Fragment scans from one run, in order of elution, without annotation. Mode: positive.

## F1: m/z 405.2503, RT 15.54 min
m/z 135.067 I 2 | m/z 219.124 I 3 | m/z 220.108 I 2 | m/z 247.120 I 1 | m/z 274.168 I 1 | m/z 291.194 I 21 | m/z 303.181 I 100 | m/z 321.192 I 10 | m/z 375.251 I 60 | m/z 405.252 I 2

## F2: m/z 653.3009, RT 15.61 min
m/z 165.091 I 8 | m/z 369.184 I 1 | m/z 499.196 I 1 | m/z 500.209 I 2 | m/z 523.165 I 3 | m/z 541.174 I 36 | m/z 551.231 I 4 | m/z 569.241 I 3 | m/z 579.227 I 10 | m/z 596.227 I 4 | m/z 597.237 I 60 | m/z 607.297 I 1 | m/z 635.284 I 1 | m/z 653.299 I 100

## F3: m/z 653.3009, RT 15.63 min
m/z 499.335 I 2 | m/z 541.271 I 21 | m/z 549.328 I 2 | m/z 551.434 I 2 | m/z 568.439 I 2 | m/z 569.372 I 2 | m/z 579.450 I 13 | m/z 593.356 I 2 | m/z 596.237 I 2 | m/z 597.325 I 100 | m/z 598.334 I 1 | m/z 607.612 I 2 | m/z 635.483 I 12 | m/z 636.439 I 2

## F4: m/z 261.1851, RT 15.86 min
m/z 107.080 I 13 | m/z 135.039 I 34 | m/z 149.082 I 62 | m/z 163.028 I 77 | m/z 175.133 I 15 | m/z 177.062 I 100 | m/z 189.173 I 8 | m/z 191.114 I 39 | m/z 201.140 I 16 | m/z 203.126 I 15 | m/z 205.127 I 35 | m/z 216.971 I 7 | m/z 225.202 I 11 | m/z 243.219 I 69

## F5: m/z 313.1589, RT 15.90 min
m/z 91.016 I 24 | m/z 149.080 I 3 | m/z 151.108 I 1 | m/z 207.140 I 2 | m/z 217.127 I 75 | m/z 235.121 I 26 | m/z 239.204 I 1 | m/z 253.199 I 5 | m/z 257.233 I 11 | m/z 267.253 I 2 | m/z 281.259 I 4 | m/z 294.311 I 3 | m/z 295.206 I 100 | m/z 296.164 I 1

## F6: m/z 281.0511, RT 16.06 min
m/z 97.058 I 4 | m/z 111.117 I 4 | m/z 123.076 I 6 | m/z 163.092 I 3 | m/z 165.182 I 4 | m/z 169.093 I 4 | m/z 221.182 I 3 | m/z 223.235 I 7 | m/z 225.253 I 4 | m/z 235.206 I 18 | m/z 239.174 I 4 | m/z 245.187 I 30 | m/z 262.290 I 4 | m/z 263.192 I 100

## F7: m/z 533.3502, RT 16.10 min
m/z 278.284 I 17 | m/z 413.236 I 40 | m/z 435.469 I 21 | m/z 457.373 I 18 | m/z 473.560 I 39 | m/z 474.452 I 24 | m/z 477.467 I 44 | m/z 488.899 I 24 | m/z 494.502 I 27 | m/z 498.498 I 19 | m/z 514.663 I 26 | m/z 515.465 I 100 | m/z 516.439 I 62 | m/z 524.987 I 48

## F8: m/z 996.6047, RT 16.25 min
m/z 251.208 I 3 | m/z 271.136 I 3 | m/z 311.080 I 2 | m/z 313.263 I 2 | m/z 327.180 I 3 | m/z 329.169 I 13 | m/z 353.288 I 3 | m/z 373.217 I 2 | m/z 459.304 I 2 | m/z 477.352 I 12 | m/z 743.612 I 3 | m/z 875.582 I 35 | m/z 935.472 I 4 | m/z 979.597 I 100

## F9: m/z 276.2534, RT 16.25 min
m/z 175.011 I 14 | m/z 191.106 I 60 | m/z 192.110 I 100 | m/z 257.006 I 16 | m/z 259.052 I 14

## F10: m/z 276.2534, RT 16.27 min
m/z 85.115 I 20 | m/z 97.055 I 6 | m/z 115.057 I 100 | m/z 149.153 I 6 | m/z 150.179 I 7 | m/z 151.198 I 12 | m/z 169.110 I 5 | m/z 187.227 I 4 | m/z 216.065 I 5 | m/z 220.238 I 5 | m/z 232.126 I 8 | m/z 233.239 I 5 | m/z 241.170 I 5 | m/z 259.282 I 19

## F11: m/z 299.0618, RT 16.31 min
m/z 97.901 I 14 | m/z 109.102 I 17 | m/z 243.140 I 16 | m/z 253.199 I 14 | m/z 257.206 I 12 | m/z 264.037 I 12 | m/z 270.279 I 100 | m/z 271.282 I 48 | m/z 282.282 I 15 | m/z 299.064 I 11

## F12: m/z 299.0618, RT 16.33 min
m/z 111.044 I 4 | m/z 139.131 I 5 | m/z 155.130 I 3 | m/z 171.102 I 9 | m/z 185.153 I 5 | m/z 196.164 I 4 | m/z 199.151 I 4 | m/z 217.074 I 3 | m/z 220.229 I 5 | m/z 239.210 I 8 | m/z 257.116 I 7 | m/z 281.270 I 100 | m/z 282.289 I 11 | m/z 283.216 I 39

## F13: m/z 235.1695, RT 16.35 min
m/z 109.014 I 13 | m/z 113.057 I 9 | m/z 118.102 I 44 | m/z 123.069 I 41 | m/z 135.067 I 27 | m/z 137.182 I 20 | m/z 161.159 I 15 | m/z 165.113 I 22 | m/z 173.081 I 13 | m/z 175.100 I 19 | m/z 177.090 I 30 | m/z 179.135 I 30 | m/z 191.992 I 8 | m/z 217.199 I 100

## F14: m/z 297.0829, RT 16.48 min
m/z 109.119 I 4 | m/z 119.031 I 6 | m/z 123.149 I 5 | m/z 137.054 I 10 | m/z 151.173 I 5 | m/z 179.100 I 6 | m/z 181.134 I 8 | m/z 205.184 I 5 | m/z 219.104 I 48 | m/z 237.285 I 4 | m/z 251.231 I 5 | m/z 261.297 I 19 | m/z 279.212 I 83 | m/z 281.011 I 100

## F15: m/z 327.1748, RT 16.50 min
m/z 70.071 I 6 | m/z 151.140 I 7 | m/z 169.115 I 66 | m/z 175.014 I 6 | m/z 205.189 I 10 | m/z 207.153 I 100 | m/z 214.254 I 12 | m/z 221.190 I 4 | m/z 225.246 I 9 | m/z 249.220 I 6 | m/z 251.017 I 29 | m/z 253.224 I 5 | m/z 267.323 I 6 | m/z 309.347 I 27

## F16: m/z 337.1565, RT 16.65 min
m/z 137.140 I 4 | m/z 189.124 I 8 | m/z 233.249 I 3 | m/z 235.285 I 4 | m/z 237.246 I 4 | m/z 249.296 I 4 | m/z 263.269 I 11 | m/z 267.161 I 4 | m/z 279.190 I 5 | m/z 281.223 I 11 | m/z 291.334 I 13 | m/z 319.297 I 100 | m/z 320.263 I 7 | m/z 322.110 I 3

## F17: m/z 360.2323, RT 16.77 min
m/z 119.060 I 22 | m/z 175.089 I 20 | m/z 223.147 I 23 | m/z 246.249 I 28 | m/z 260.199 I 29 | m/z 269.293 I 32 | m/z 273.217 I 29 | m/z 287.256 I 39 | m/z 301.179 I 39 | m/z 302.230 I 31 | m/z 315.254 I 100 | m/z 325.242 I 54 | m/z 341.685 I 43 | m/z 343.312 I 55

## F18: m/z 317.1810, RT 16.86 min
m/z 107.043 I 6 | m/z 117.007 I 79 | m/z 117.988 I 100 | m/z 119.039 I 39 | m/z 122.084 I 6 | m/z 193.060 I 7 | m/z 194.145 I 13 | m/z 195.056 I 20 | m/z 219.191 I 5 | m/z 233.078 I 5 | m/z 271.229 I 7 | m/z 273.268 I 4 | m/z 289.298 I 5 | m/z 299.251 I 40

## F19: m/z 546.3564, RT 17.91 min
m/z 183.968 I 100 | m/z 184.891 I 2 | m/z 314.243 I 2 | m/z 360.405 I 2 | m/z 441.333 I 3 | m/z 445.132 I 2 | m/z 459.348 I 4 | m/z 461.282 I 3 | m/z 483.401 I 2 | m/z 485.298 I 8 | m/z 501.392 I 4 | m/z 528.365 I 97 | m/z 529.400 I 62 | m/z 537.959 I 5

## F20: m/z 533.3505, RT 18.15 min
m/z 193.100 I 14 | m/z 339.224 I 15 | m/z 369.261 I 14 | m/z 405.323 I 14 | m/z 447.676 I 12 | m/z 475.264 I 58 | m/z 489.194 I 16 | m/z 490.216 I 13 | m/z 494.369 I 19 | m/z 497.483 I 12 | m/z 515.416 I 100 | m/z 516.434 I 41 | m/z 522.500 I 19 | m/z 525.227 I 43

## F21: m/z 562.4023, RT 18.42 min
m/z 389.939 I 35 | m/z 393.313 I 26 | m/z 412.277 I 27 | m/z 433.933 I 27 | m/z 475.396 I 39 | m/z 476.163 I 29 | m/z 502.359 I 34 | m/z 504.155 I 37 | m/z 527.494 I 46 | m/z 540.403 I 26 | m/z 544.443 I 39 | m/z 545.493 I 100 | m/z 550.712 I 31 | m/z 554.540 I 24

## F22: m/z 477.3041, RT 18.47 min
m/z 363.311 I 1 | m/z 364.222 I 8 | m/z 365.164 I 12 | m/z 419.288 I 7 | m/z 420.305 I 35 | m/z 421.271 I 100 | m/z 434.437 I 2 | m/z 459.351 I 2

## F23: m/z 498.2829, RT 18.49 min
m/z 167.980 I 1 | m/z 184.074 I 2 | m/z 185.991 I 1 | m/z 186.078 I 1 | m/z 385.153 I 1 | m/z 437.203 I 1 | m/z 441.216 I 21 | m/z 442.220 I 15 | m/z 455.208 I 1 | m/z 498.283 I 100

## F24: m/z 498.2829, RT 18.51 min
m/z 183.997 I 43 | m/z 184.998 I 21 | m/z 186.067 I 21 | m/z 375.409 I 3 | m/z 386.256 I 2 | m/z 437.401 I 6 | m/z 441.316 I 57 | m/z 442.277 I 72 | m/z 452.472 I 6 | m/z 453.550 I 3 | m/z 463.266 I 5 | m/z 478.537 I 3 | m/z 480.407 I 100 | m/z 481.430 I 21

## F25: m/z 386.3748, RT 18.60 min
m/z 116.961 I 16 | m/z 128.953 I 21 | m/z 246.761 I 17 | m/z 255.248 I 21 | m/z 259.137 I 18 | m/z 269.948 I 17 | m/z 283.264 I 67 | m/z 294.764 I 18 | m/z 327.812 I 15 | m/z 328.321 I 100 | m/z 351.917 I 15 | m/z 361.820 I 15

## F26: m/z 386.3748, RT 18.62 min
m/z 201.173 I 2 | m/z 243.012 I 2 | m/z 283.307 I 7 | m/z 323.313 I 2 | m/z 326.300 I 3 | m/z 328.357 I 100 | m/z 329.379 I 3 | m/z 330.371 I 4 | m/z 341.340 I 6 | m/z 351.279 I 2 | m/z 368.298 I 10 | m/z 369.317 I 12 | m/z 370.293 I 2 | m/z 377.815 I 3

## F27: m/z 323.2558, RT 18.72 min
m/z 97.096 I 8 | m/z 123.076 I 6 | m/z 151.153 I 10 | m/z 153.123 I 5 | m/z 191.227 I 7 | m/z 245.288 I 6 | m/z 249.260 I 6 | m/z 263.179 I 13 | m/z 265.158 I 8 | m/z 267.227 I 11 | m/z 268.258 I 16 | m/z 277.342 I 5 | m/z 305.329 I 100 | m/z 306.349 I 7

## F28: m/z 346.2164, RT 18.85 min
m/z 138.083 I 2 | m/z 191.182 I 1 | m/z 207.141 I 100 | m/z 220.206 I 1 | m/z 226.184 I 3 | m/z 233.271 I 9 | m/z 234.068 I 3 | m/z 250.204 I 2 | m/z 261.192 I 3 | m/z 272.263 I 1 | m/z 276.248 I 3 | m/z 294.280 I 2 | m/z 311.227 I 88 | m/z 329.382 I 7

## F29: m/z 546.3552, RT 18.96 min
m/z 183.987 I 44 | m/z 207.930 I 1 | m/z 304.947 I 2 | m/z 367.889 I 1 | m/z 414.331 I 2 | m/z 444.505 I 1 | m/z 462.474 I 1 | m/z 465.214 I 1 | m/z 486.453 I 5 | m/z 487.242 I 10 | m/z 488.399 I 3 | m/z 511.346 I 2 | m/z 528.378 I 100 | m/z 529.360 I 28

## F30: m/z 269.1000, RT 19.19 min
m/z 109.070 I 11 | m/z 125.157 I 7 | m/z 137.110 I 12 | m/z 149.147 I 20 | m/z 157.161 I 7 | m/z 167.209 I 9 | m/z 177.176 I 6 | m/z 185.167 I 9 | m/z 191.232 I 7 | m/z 209.167 I 6 | m/z 219.217 I 8 | m/z 233.250 I 92 | m/z 237.218 I 11 | m/z 251.249 I 100

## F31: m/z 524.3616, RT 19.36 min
m/z 104.107 I 3 | m/z 124.938 I 2 | m/z 125.000 I 2 | m/z 133.086 I 2 | m/z 167.980 I 9 | m/z 184.074 I 100 | m/z 185.077 I 38 | m/z 185.990 I 4 | m/z 186.078 I 27 | m/z 463.221 I 5 | m/z 481.230 I 5 | m/z 506.350 I 2

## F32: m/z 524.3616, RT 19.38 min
m/z 183.983 I 80 | m/z 185.003 I 35 | m/z 185.992 I 23 | m/z 239.127 I 1 | m/z 339.303 I 2 | m/z 437.437 I 3 | m/z 463.235 I 14 | m/z 464.449 I 2 | m/z 466.367 I 2 | m/z 479.340 I 2 | m/z 482.321 I 1 | m/z 504.543 I 5 | m/z 506.367 I 100 | m/z 507.456 I 62

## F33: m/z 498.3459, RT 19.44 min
m/z 104.067 I 3 | m/z 105.118 I 1 | m/z 167.955 I 2 | m/z 184.006 I 19 | m/z 185.030 I 8 | m/z 186.066 I 6 | m/z 437.240 I 37 | m/z 438.303 I 4 | m/z 478.444 I 6 | m/z 479.354 I 3 | m/z 480.400 I 100 | m/z 481.411 I 9 | m/z 489.010 I 1

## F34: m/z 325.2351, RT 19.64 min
m/z 105.033 I 3 | m/z 105.070 I 3 | m/z 109.101 I 5 | m/z 114.092 I 6 | m/z 123.117 I 4 | m/z 149.132 I 2 | m/z 154.122 I 3 | m/z 171.150 I 7 | m/z 225.222 I 2 | m/z 268.170 I 5 | m/z 269.174 I 2 | m/z 282.316 I 4 | m/z 307.262 I 5 | m/z 325.235 I 100

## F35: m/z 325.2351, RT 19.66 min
m/z 165.129 I 11 | m/z 181.065 I 8 | m/z 191.137 I 7 | m/z 205.080 I 7 | m/z 253.252 I 12 | m/z 255.289 I 9 | m/z 265.318 I 9 | m/z 267.234 I 12 | m/z 269.229 I 7 | m/z 279.245 I 7 | m/z 289.335 I 34 | m/z 298.295 I 15 | m/z 307.223 I 100 | m/z 307.988 I 14

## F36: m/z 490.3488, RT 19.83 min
m/z 301.189 I 17 | m/z 357.318 I 13 | m/z 409.452 I 15 | m/z 415.236 I 13 | m/z 427.325 I 27 | m/z 430.436 I 39 | m/z 431.351 I 31 | m/z 432.326 I 32 | m/z 444.318 I 13 | m/z 455.408 I 40 | m/z 462.179 I 13 | m/z 472.486 I 64 | m/z 473.455 I 100 | m/z 481.474 I 15

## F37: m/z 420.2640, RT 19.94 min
m/z 127.140 I 10 | m/z 266.180 I 7 | m/z 271.865 I 9 | m/z 313.098 I 7 | m/z 327.825 I 7 | m/z 335.264 I 7 | m/z 360.393 I 10 | m/z 361.332 I 7 | m/z 375.693 I 21 | m/z 378.361 I 6 | m/z 382.772 I 7 | m/z 388.357 I 18 | m/z 402.475 I 100 | m/z 403.398 I 72

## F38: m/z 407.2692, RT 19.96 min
m/z 109.101 I 82 | m/z 123.117 I 74 | m/z 133.086 I 100 | m/z 139.920 I 50 | m/z 149.058 I 61 | m/z 157.070 I 41 | m/z 211.951 I 50 | m/z 221.181 I 39 | m/z 244.885 I 68 | m/z 400.432 I 51

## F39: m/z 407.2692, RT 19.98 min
m/z 133.093 I 11 | m/z 239.157 I 22 | m/z 257.166 I 11 | m/z 291.275 I 11 | m/z 301.338 I 13 | m/z 305.316 I 9 | m/z 347.346 I 33 | m/z 349.386 I 15 | m/z 351.273 I 8 | m/z 361.279 I 10 | m/z 371.284 I 10 | m/z 375.404 I 13 | m/z 389.327 I 100 | m/z 390.380 I 25

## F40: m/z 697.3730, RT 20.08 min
m/z 156.154 I 6 | m/z 258.848 I 6 | m/z 274.107 I 6 | m/z 275.114 I 6 | m/z 283.262 I 10 | m/z 369.179 I 9 | m/z 376.850 I 6 | m/z 440.539 I 6 | m/z 492.740 I 8 | m/z 560.410 I 6 | m/z 583.247 I 7 | m/z 611.325 I 25 | m/z 639.321 I 100 | m/z 697.374 I 81

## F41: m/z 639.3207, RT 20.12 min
m/z 369.317 I 12 | m/z 387.292 I 1 | m/z 433.256 I 3 | m/z 527.362 I 1 | m/z 555.336 I 1 | m/z 583.380 I 17 | m/z 611.449 I 100 | m/z 621.457 I 5

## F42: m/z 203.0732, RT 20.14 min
m/z 116.107 I 8 | m/z 117.024 I 7 | m/z 133.095 I 8 | m/z 135.153 I 5 | m/z 142.174 I 22 | m/z 143.067 I 31 | m/z 157.054 I 23 | m/z 159.152 I 6 | m/z 161.075 I 100 | m/z 175.185 I 14 | m/z 179.877 I 7 | m/z 184.998 I 28 | m/z 193.019 I 9

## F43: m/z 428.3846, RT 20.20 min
m/z 269.204 I 42 | m/z 270.204 I 55 | m/z 285.202 I 17 | m/z 309.294 I 30 | m/z 318.883 I 36 | m/z 325.350 I 25 | m/z 341.086 I 90 | m/z 359.077 I 26 | m/z 365.426 I 31 | m/z 370.325 I 21 | m/z 382.393 I 31 | m/z 383.413 I 100 | m/z 410.441 I 47 | m/z 411.333 I 41

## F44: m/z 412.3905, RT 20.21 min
m/z 115.085 I 14 | m/z 128.953 I 30 | m/z 130.085 I 25 | m/z 207.874 I 14 | m/z 242.095 I 100 | m/z 301.110 I 38 | m/z 301.139 I 38 | m/z 328.080 I 20 | m/z 352.306 I 17 | m/z 372.170 I 17 | m/z 372.420 I 17

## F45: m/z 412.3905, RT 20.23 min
m/z 269.204 I 21 | m/z 301.225 I 17 | m/z 313.347 I 14 | m/z 348.351 I 23 | m/z 349.397 I 39 | m/z 352.271 I 50 | m/z 353.177 I 13 | m/z 354.358 I 35 | m/z 367.445 I 28 | m/z 369.351 I 9 | m/z 370.390 I 9 | m/z 377.378 I 10 | m/z 394.431 I 94 | m/z 395.361 I 100

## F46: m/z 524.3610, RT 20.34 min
m/z 168.015 I 2 | m/z 184.039 I 16 | m/z 185.021 I 7 | m/z 186.141 I 5 | m/z 463.307 I 97 | m/z 464.395 I 3 | m/z 479.432 I 1 | m/z 504.532 I 4 | m/z 506.462 I 100 | m/z 507.537 I 10

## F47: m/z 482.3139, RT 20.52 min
m/z 283.124 I 13 | m/z 339.317 I 6 | m/z 340.353 I 3 | m/z 341.337 I 21 | m/z 419.493 I 1 | m/z 421.312 I 5 | m/z 422.428 I 1 | m/z 437.386 I 2 | m/z 462.330 I 4 | m/z 463.497 I 4 | m/z 464.358 I 100 | m/z 465.423 I 82 | m/z 473.729 I 2

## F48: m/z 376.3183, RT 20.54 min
m/z 152.119 I 10 | m/z 159.120 I 8 | m/z 247.071 I 100 | m/z 247.726 I 6 | m/z 258.289 I 7 | m/z 271.223 I 8 | m/z 288.300 I 11 | m/z 293.304 I 21 | m/z 331.372 I 7 | m/z 334.403 I 9 | m/z 340.031 I 9 | m/z 358.231 I 40 | m/z 359.359 I 45 | m/z 367.911 I 6

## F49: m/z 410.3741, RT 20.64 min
m/z 148.022 I 2 | m/z 309.273 I 4 | m/z 325.273 I 2 | m/z 347.186 I 2 | m/z 350.324 I 100 | m/z 352.326 I 26 | m/z 364.449 I 3 | m/z 365.288 I 3 | m/z 368.393 I 3 | m/z 369.251 I 3 | m/z 374.435 I 3 | m/z 375.406 I 2 | m/z 392.370 I 28 | m/z 393.416 I 14

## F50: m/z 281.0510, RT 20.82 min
m/z 95.122 I 6 | m/z 137.093 I 7 | m/z 151.165 I 6 | m/z 165.214 I 8 | m/z 169.140 I 5 | m/z 179.162 I 6 | m/z 183.163 I 6 | m/z 197.174 I 6 | m/z 207.184 I 7 | m/z 235.185 I 20 | m/z 245.213 I 45 | m/z 246.262 I 17 | m/z 263.254 I 100 | m/z 264.267 I 33

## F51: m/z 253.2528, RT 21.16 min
m/z 95.089 I 10 | m/z 109.089 I 13 | m/z 111.059 I 12 | m/z 123.128 I 14 | m/z 127.102 I 9 | m/z 137.162 I 16 | m/z 151.105 I 29 | m/z 165.053 I 8 | m/z 179.175 I 12 | m/z 193.233 I 11 | m/z 195.050 I 10 | m/z 197.178 I 10 | m/z 207.171 I 21 | m/z 235.235 I 100

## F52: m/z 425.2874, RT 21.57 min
m/z 226.222 I 13 | m/z 243.292 I 10 | m/z 295.364 I 13 | m/z 301.280 I 10 | m/z 303.318 I 14 | m/z 313.297 I 10 | m/z 322.356 I 11 | m/z 337.322 I 10 | m/z 347.263 I 12 | m/z 365.340 I 67 | m/z 366.178 I 9 | m/z 383.211 I 9 | m/z 407.420 I 100 | m/z 408.429 I 70

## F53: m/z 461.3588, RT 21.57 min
m/z 145.997 I 3 | m/z 176.993 I 14 | m/z 177.996 I 2 | m/z 195.003 I 3 | m/z 250.026 I 1 | m/z 338.274 I 1 | m/z 348.285 I 1 | m/z 373.344 I 1 | m/z 383.348 I 1 | m/z 400.232 I 3 | m/z 417.237 I 17 | m/z 418.241 I 100 | m/z 443.355 I 2 | m/z 461.360 I 14

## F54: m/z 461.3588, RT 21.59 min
m/z 373.418 I 2 | m/z 374.313 I 3 | m/z 376.120 I 3 | m/z 387.298 I 3 | m/z 399.292 I 3 | m/z 400.321 I 11 | m/z 401.396 I 4 | m/z 405.261 I 2 | m/z 417.251 I 16 | m/z 418.266 I 100 | m/z 419.335 I 4 | m/z 443.401 I 14 | m/z 444.282 I 5 | m/z 453.049 I 3

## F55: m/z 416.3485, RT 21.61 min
m/z 177.006 I 10 | m/z 279.330 I 8 | m/z 297.359 I 20 | m/z 305.201 I 10 | m/z 339.291 I 11 | m/z 353.367 I 23 | m/z 356.094 I 11 | m/z 358.396 I 16 | m/z 360.319 I 8 | m/z 361.054 I 10 | m/z 371.413 I 13 | m/z 376.936 I 8 | m/z 398.236 I 52 | m/z 399.339 I 100

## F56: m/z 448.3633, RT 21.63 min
m/z 171.061 I 100 | m/z 204.084 I 2 | m/z 289.292 I 3 | m/z 308.272 I 3 | m/z 310.330 I 2 | m/z 341.839 I 6 | m/z 363.316 I 2 | m/z 371.137 I 17 | m/z 389.304 I 2 | m/z 390.313 I 2 | m/z 403.240 I 48 | m/z 406.304 I 2 | m/z 430.392 I 14 | m/z 432.322 I 6

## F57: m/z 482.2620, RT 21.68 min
m/z 104.107 I 100 | m/z 125.000 I 2 | m/z 133.086 I 1 | m/z 167.980 I 34 | m/z 181.026 I 1 | m/z 184.073 I 15 | m/z 185.990 I 1 | m/z 240.097 I 1 | m/z 241.104 I 1 | m/z 421.209 I 88 | m/z 439.218 I 4 | m/z 482.262 I 97

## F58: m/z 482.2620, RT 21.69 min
m/z 104.041 I 21 | m/z 167.891 I 8 | m/z 283.223 I 4 | m/z 341.362 I 2 | m/z 419.432 I 2 | m/z 421.237 I 100 | m/z 422.348 I 6 | m/z 424.431 I 2 | m/z 437.415 I 2 | m/z 447.544 I 3 | m/z 463.465 I 2 | m/z 464.448 I 7 | m/z 465.405 I 21 | m/z 473.804 I 2

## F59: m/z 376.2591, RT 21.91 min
m/z 89.057 I 18 | m/z 123.052 I 8 | m/z 133.020 I 20 | m/z 151.170 I 8 | m/z 177.144 I 15 | m/z 195.073 I 100 | m/z 275.336 I 7 | m/z 295.269 I 6 | m/z 321.378 I 6 | m/z 341.370 I 14 | m/z 345.297 I 18 | m/z 347.726 I 7 | m/z 359.333 I 67 | m/z 360.365 I 9

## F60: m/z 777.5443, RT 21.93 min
m/z 273.858 I 61 | m/z 313.369 I 30 | m/z 341.805 I 45 | m/z 537.423 I 26 | m/z 551.610 I 23 | m/z 591.744 I 36 | m/z 592.722 I 91 | m/z 652.907 I 23 | m/z 703.748 I 25 | m/z 716.261 I 59 | m/z 719.492 I 56 | m/z 759.849 I 23 | m/z 760.966 I 45 | m/z 769.261 I 100

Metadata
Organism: Homo sapiens
Instrument: LTQ Orbitrap Velos
Material: primary lung fibroblasts
Time: 36 h
Treatment: icMERS-CoV infection
Method: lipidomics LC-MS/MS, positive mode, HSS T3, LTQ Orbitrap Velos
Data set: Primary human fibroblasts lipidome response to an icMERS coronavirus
